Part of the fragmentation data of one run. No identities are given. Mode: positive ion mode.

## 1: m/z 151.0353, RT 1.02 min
#Mass	Abund
66.0189	414
67.0202	75
68.0164	79
68.9821	799
69.9833	124
70.9793	83
82.0136	216
83.0152	31
84.0112	39
86.9926	119
96.9883	142
97.9894	33
110.0087	999
111.0100	168
112.0065	104
114.9879	54
128.0199	269
129.0203	54
130.0172	39

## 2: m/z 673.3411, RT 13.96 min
#Mass	Abund
511.2875	24
673.3397	999

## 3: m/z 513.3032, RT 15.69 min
#Mass	Abund
86.0962	48
104.1072	156
184.0739	263
513.3035	999

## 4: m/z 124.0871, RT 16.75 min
#Mass	Abund
122.0964	172
124.0872	999

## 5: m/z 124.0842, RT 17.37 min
#Mass	Abund
84.9600	49
122.0970	217
124.0875	999

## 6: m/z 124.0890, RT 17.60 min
#Mass	Abund
83.0605	96
122.0966	275
124.0875	999

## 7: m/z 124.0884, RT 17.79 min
#Mass	Abund
83.0605	53
122.0967	285
124.0873	999

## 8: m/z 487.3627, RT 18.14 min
#Mass	Abund
313.2753	102
487.3624	999

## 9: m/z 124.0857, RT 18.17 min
#Mass	Abund
83.0607	113
122.0970	208
124.0875	999

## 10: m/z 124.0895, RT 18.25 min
#Mass	Abund
83.0610	51
122.0969	177
124.0875	999

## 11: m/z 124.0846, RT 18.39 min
#Mass	Abund
83.0605	45
122.0969	230
124.0874	999

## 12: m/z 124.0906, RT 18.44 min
#Mass	Abund
83.0610	53
122.0970	224
124.0876	999

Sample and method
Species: Pseudo-nitzschia multistriata
Instrument: Bruker Daltonics maXis series
Material: cell pellet endo-metabolites
Medium: artificial sea water
Study: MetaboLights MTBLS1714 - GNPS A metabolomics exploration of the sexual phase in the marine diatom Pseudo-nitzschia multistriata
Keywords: GNPS Metabolomics MetaboLights
